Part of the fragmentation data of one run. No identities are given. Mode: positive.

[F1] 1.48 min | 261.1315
strong (>30%): 261.1320
medium (5-30%): 130.0896 136.9538 153.9503 168.9525 178.9466 180.9414 180.9764 198.9327 201.0379 203.8641 206.9160 217.0691 219.9552 221.9640 222.1627 225.0495 225.0973 243.0098 245.1459 259.1055 259.2505

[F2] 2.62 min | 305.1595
strong (>30%): 305.1559
medium (5-30%): 236.9211
weak (<5%): 138.9643 156.0864 168.9553 171.0338 183.0063 206.8848 207.0479 225.0049 225.0736 225.1035 229.0804 230.8883 240.0099 244.0443 252.9098 260.9005 272.9240 285.1813 303.1167 303.1548

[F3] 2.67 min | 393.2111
strong (>30%): 149.0233 393.2091
medium (5-30%): 121.0257 154.0763 154.0936 159.0970 167.0341 172.1182 226.8626 284.9392 291.0728 311.8305 314.0839 315.0475 317.2025 320.9247 327.1764 329.9832 332.9072 346.1343 347.0309 391.2029

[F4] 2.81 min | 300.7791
strong (>30%): 300.7794
medium (5-30%): 140.1422 151.1456 160.0624 162.9737 171.1196 176.9853 189.9719 203.1374 205.1136 219.1326 235.1628 236.1772 239.2421 240.9140 255.1714 263.7300 264.2382 266.1375 292.2658 299.0829 299.1996

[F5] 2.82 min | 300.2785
strong (>30%): 300.2778
medium (5-30%): 140.1422
weak (<5%): 96.8660 107.0661 147.0726 153.0430 153.0898 159.0845 171.1275 181.0033 197.0426 199.0508 222.1600 224.9721 229.1256 230.0363 233.9924 240.9832 242.9852 257.2406 257.9737 264.2388

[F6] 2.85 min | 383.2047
strong (>30%): 381.1870 383.2016
medium (5-30%): 50.9112 97.1129 102.0539 107.0846 123.0793 146.9422 155.0734 171.1118 197.9794 223.0973 225.0465 250.0469 257.0856 259.1288 305.0425 305.1286 363.1822 368.2068 368.2679 381.3332

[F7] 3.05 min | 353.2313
strong (>30%): 353.2309
medium (5-30%): 121.0645 131.0837 154.0741 203.0696 217.1223 218.1735 235.1326 240.8896 250.1513 253.1474 261.2545 263.2108 286.8477 287.0229 291.1989 305.0953 305.1718 315.1964 328.1784 351.2135 351.2821

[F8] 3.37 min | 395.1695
strong (>30%): 395.1667
medium (5-30%): 105.0717 109.0605 150.0296 177.1336 195.1002 205.0823 207.0308 207.1030 226.0840 251.1260 258.0856 267.1223 273.0555 277.1090 281.1623 288.1534 291.1612 295.1926 311.1562 334.2487 393.2192

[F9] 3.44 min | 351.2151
strong (>30%): 207.0991 349.1908 351.2149
medium (5-30%): 110.1085 119.0850 165.1278 189.0920 191.1054 205.0779 208.1023 221.1176 233.1138 249.1102 262.1546 263.1252 277.1431 305.1702 315.1906 316.1959 317.2074 319.1879 333.2041

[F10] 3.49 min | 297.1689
strong (>30%): 297.1669
medium (5-30%): 145.0969 151.1128 155.0671 155.1066 159.1297 165.1279 171.0975 192.0515 219.0297 277.2151 278.2162
weak (<5%): 107.0847 133.0969 139.0770 148.1899 166.0832 195.1434 201.1680 219.1033 228.1145 259.2057

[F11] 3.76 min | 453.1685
strong (>30%): 453.1689
medium (5-30%): 140.9964 143.8800 171.0832 177.0197 179.0645 183.1167 187.0672 189.0842 190.0707 207.0995 219.1032 253.1566 285.1039 290.1738 304.0043 313.1077 330.1396 346.0863 367.1983 368.1995 375.2098

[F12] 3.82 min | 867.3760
strong (>30%): 453.1687
medium (5-30%): 437.1964 454.1676 455.1671 459.2043 676.0178
weak (<5%): 107.9660 201.9538 237.0317 349.0031 371.1810 391.0649 399.1972 414.1810 429.0887 438.0607 438.1939 463.1107 601.2059 865.3595

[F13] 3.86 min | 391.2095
strong (>30%): 149.0228 191.0677 235.1297 247.1298
medium (5-30%): 135.0402 136.0818 167.0312 172.0895 192.0703 193.0748 205.0853 208.0704 244.1032 245.1125 248.1319 249.1434 285.1040 287.1594 289.1785 299.1964 304.1245 347.1849

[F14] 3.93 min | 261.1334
strong (>30%): 261.1312
medium (5-30%): 154.9942 157.0102 162.1363 162.9737 175.1472 178.9500 184.0307 187.0508 190.1173 193.1258 198.9299 201.0747 205.0807 211.0013 218.9087 219.1001 221.1153 244.1343 259.1171 259.1535 259.2890

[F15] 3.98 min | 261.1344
strong (>30%): 111.0775 130.0442 130.0941 162.0907 162.9711 183.1381 189.0895 197.0815 205.0856 206.1181 208.0857 212.1709 217.0750 224.0951 225.0734 227.1084 245.1521 248.1340 256.0877 258.2782 259.1179 259.2825

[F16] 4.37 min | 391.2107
strong (>30%): 235.1303 236.1311 261.1467 277.1435 345.1610 391.2080
medium (5-30%): 149.0237 150.0222 165.0868 167.0334 179.1105 204.0788 205.0965 219.1326 223.1268 257.0378 279.1516 307.1538 327.1836 373.1941 374.2027 389.2502

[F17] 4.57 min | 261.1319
strong (>30%): 261.1308
medium (5-30%): 46.0014 132.9014 143.9994 145.0138 160.9904 163.0830 179.9685 200.9196 213.0997 215.9038 219.9377 219.9613 219.9849 226.9466 236.9456 237.1355 259.0713 259.1109 259.1706 259.1962 259.2769

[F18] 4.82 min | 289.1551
strong (>30%): 289.1535
medium (5-30%): 127.8881 144.1045 155.1059 158.9715 160.1364 163.1135 177.0281 195.8988 205.1923 211.0708 222.2400 225.0825 227.0755 229.2009 233.0906 234.1142 246.1724 251.2073 273.2132 287.1105 287.3059

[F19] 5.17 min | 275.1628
strong (>30%): 275.1606
medium (5-30%): 106.1373 107.9638 112.0719 133.0942 144.0973 148.9005 149.1143 150.1368 169.1234 183.0224 190.0817 201.0466 207.1796 210.1177 212.8964 213.9256 220.2477 236.9946 273.0883 273.1702 273.2231

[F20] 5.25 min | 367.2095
strong (>30%): 195.0987
medium (5-30%): 135.0715 138.0672 146.1111 151.0747 183.0251 196.1029 201.0325 207.1024 208.0916 243.9603 288.9207 291.1136 291.1892 307.1599 321.8952 322.9638 327.1962 329.2497 365.1331 365.1748 365.2305

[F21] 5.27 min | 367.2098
strong (>30%): 195.0986
medium (5-30%): 139.1073 140.0549 157.0874 168.9939 171.0102 181.0486 196.1089 207.1087 213.1577 223.2022 231.9174 232.0963 266.0204 273.2591 301.1963 302.0258 303.1995 309.2140 359.2604 365.1422 365.1823

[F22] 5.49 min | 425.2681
strong (>30%): 425.2643
medium (5-30%): 133.0964 175.0682 203.1077 214.9660 224.9720 225.0436 231.0999 231.1362 240.1546 269.1002 288.9150 300.0163 303.0887 330.8912 365.1352 382.9362 383.4699 385.0656 396.2410 404.8125 423.2616

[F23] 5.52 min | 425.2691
strong (>30%): 425.2651
medium (5-30%): 99.0465 211.9769 231.0974 232.1238 263.1589 288.9197 322.1775 367.1463 423.1967 423.2592
weak (<5%): 183.8824 232.9463 239.1073 262.7652 275.1347 321.1651 337.1952 344.8767 363.1454 364.9074 394.8163

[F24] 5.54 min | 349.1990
strong (>30%): 349.1956
medium (5-30%): 107.9680 121.9559 150.0613 177.0886 192.0763 211.0651 223.1295 230.7674 232.9858 235.1355 251.1213 266.1376 267.9329 282.9037 288.9174 326.9355 333.2743 342.9685 347.1201 347.1470 347.2552

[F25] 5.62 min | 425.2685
strong (>30%): 231.0985 425.2651
medium (5-30%): 288.9184
weak (<5%): 155.0786 159.0845 162.9637 177.0887 202.1346 229.0714 232.0968 257.1181 319.0522 319.2015 325.1386 332.1707 356.1817 360.0610 366.1403 409.2660 410.2368 423.2353 423.2671

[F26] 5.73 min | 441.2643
strong (>30%): 231.0995 441.2609
medium (5-30%): 142.9430 201.0603 205.1047 221.1521 227.0391 232.1054 233.1130 265.0796 288.9100 295.0142 314.3903 333.1715 353.8484 359.1242 373.2609 385.1627 398.3707 400.0608 421.8457 439.2290

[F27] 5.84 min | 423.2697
strong (>30%): 179.0684 291.1947 337.2039 421.2439 423.2649
medium (5-30%): 152.0794 220.9407 231.1026 235.1284 259.1290 288.9195 293.1301 319.1957 321.2464 323.2071 337.0563 343.2185 343.2533 344.2247 355.2177 390.2737 420.7518

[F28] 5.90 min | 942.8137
strong (>30%): 446.9183 480.9012 482.9000 484.8926
medium (5-30%): 317.0720 408.9494 409.9503 410.9427 411.9500 412.9353 413.9542 414.9428 444.9294 447.9316 448.9135 449.6880 450.9212 481.9048 483.9013 485.8909 486.8954 735.1896

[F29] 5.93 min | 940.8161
strong (>30%): 480.9009 482.8964 484.8932
medium (5-30%): 221.9701 255.9493 386.9668 388.9598 408.9480 410.9448 412.9387 444.9234 446.9182 448.9181 481.9048 483.9045 485.8957 486.8937
weak (<5%): 183.9941 350.9894 409.9519 447.9206 450.9178

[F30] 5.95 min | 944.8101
strong (>30%): 480.8997 482.8982 484.8945 486.8922
medium (5-30%): 408.9475 410.9444 412.9409 446.9207 448.9189 481.9030 483.8987 485.8988 488.8876
weak (<5%): 255.9512 411.9410 444.9254 450.9159 487.8917

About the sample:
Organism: Cyanobacteria
Mass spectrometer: maXis
Preparation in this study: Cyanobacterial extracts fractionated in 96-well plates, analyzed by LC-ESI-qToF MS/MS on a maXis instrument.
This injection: method: LC-ESI-qToF MS/MS, maXis
Dataset: Cyanobacteria
Repository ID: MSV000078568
